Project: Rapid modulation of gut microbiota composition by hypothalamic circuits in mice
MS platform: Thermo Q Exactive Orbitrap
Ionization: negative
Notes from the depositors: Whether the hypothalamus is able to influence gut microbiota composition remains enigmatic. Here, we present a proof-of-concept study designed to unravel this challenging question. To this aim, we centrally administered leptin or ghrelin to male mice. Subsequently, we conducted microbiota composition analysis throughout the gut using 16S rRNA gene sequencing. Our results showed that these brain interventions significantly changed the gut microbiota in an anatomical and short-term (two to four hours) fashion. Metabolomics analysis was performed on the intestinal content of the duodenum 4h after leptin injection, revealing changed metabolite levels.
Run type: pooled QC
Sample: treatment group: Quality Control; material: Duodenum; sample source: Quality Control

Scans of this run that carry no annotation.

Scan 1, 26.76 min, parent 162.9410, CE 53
50.9328:6 61.9884:100 65.9988:7 101.1159:8 160.0042:9

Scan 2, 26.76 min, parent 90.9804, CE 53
53.6660:79 60.3435:89 68.6389:91 70.5234:97 86.4596:100

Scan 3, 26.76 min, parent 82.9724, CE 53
69.3659:100

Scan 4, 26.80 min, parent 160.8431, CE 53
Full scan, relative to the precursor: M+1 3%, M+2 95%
62.9765:2 75.0485:2 118.1065:2 160.8434:100

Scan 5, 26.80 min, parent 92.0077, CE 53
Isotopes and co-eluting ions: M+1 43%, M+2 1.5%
57.8420:98 61.5001:100

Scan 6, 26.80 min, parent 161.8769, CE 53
68.0098:15 75.0259:14 83.0923:17 135.0419:15 143.8664:100 161.8775:81

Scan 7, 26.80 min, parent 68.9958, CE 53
50.8653:85 51.1908:99 62.1723:91 65.9575:100

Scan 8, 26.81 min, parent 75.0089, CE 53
60.0136:10 62.3691:12 73.2043:11 75.0090:100

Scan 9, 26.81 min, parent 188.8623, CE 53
61.9883:100 62.9856:7 87.1125:7 102.0443:7 105.9498:8 124.8926:20 135.8520:7 137.8905:7 142.8696:32 156.8132:7 160.8809:21 188.8633:9

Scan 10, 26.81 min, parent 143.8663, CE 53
51.7303:32 53.1460:28 67.4956:30 68.6471:37 86.7233:31 87.4124:31 91.9907:100 108.9731:33

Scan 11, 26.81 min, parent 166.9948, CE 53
68.9958:100 78.0614:24 87.9170:26 88.9105:27 91.9905:45 109.0165:29 152.0140:25

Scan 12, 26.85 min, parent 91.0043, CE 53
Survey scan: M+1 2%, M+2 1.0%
53.3238:73 57.7672:81 67.2301:97 77.4244:100 86.7439:100

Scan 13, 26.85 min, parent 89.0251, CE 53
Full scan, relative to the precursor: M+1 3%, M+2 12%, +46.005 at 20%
51.7321:3 65.2993:3 72.3820:4 79.1992:3 86.7397:4 89.0252:100

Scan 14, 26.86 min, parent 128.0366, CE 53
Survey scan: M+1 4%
55.9285:7 72.0251:8 73.9279:10 121.1455:8 128.0367:100

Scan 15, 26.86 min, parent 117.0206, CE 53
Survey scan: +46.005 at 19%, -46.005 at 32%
51.0762:12 63.9491:12 73.0297:100 82.0622:16 99.9267:76 110.0355:18 117.0215:21

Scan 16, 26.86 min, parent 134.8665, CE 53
61.9833:9 65.0146:44 66.0099:10 89.0254:20 91.9888:21 91.9939:13 92.0263:91 101.8520:10 129.1045:11 134.8669:100

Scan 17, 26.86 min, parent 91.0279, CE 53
60.0784:82 60.8987:90 72.0871:87 82.8757:86 87.1005:100

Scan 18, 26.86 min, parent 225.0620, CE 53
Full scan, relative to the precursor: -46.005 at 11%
61.9883:89 80.0571:14 87.9262:54 96.9386:17 104.9293:100 123.9478:20

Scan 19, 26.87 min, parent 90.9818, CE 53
51.9969:100 54.4427:90 60.3955:92 65.7077:88

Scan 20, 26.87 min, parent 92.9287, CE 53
65.0146:100 89.3547:39 91.1222:38

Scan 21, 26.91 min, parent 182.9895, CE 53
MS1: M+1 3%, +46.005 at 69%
68.9959:100 112.9871:26

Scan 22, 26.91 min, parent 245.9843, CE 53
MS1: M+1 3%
61.9884:100

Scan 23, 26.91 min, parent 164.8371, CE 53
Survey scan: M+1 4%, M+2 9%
58.0826:7 91.9883:10 91.9933:9 143.9767:8 164.8373:100

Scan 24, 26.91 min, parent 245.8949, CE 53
61.9884:100

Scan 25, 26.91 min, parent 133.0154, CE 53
68.9958:100 71.0140:20 115.0054:16

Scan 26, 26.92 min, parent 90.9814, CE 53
81.5552:100 84.2785:100

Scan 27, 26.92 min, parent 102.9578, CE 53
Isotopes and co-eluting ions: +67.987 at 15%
56.0648:44 61.7883:50 61.9883:100 66.3867:59 88.2879:53

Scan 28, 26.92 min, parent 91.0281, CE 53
51.2892:87 60.4429:90 64.7651:95 72.9935:100 73.9950:98

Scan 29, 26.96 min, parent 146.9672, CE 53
61.9883:100

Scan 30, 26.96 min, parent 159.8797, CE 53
61.9883:60 91.9888:10 91.9939:11 141.8693:100 159.8802:82
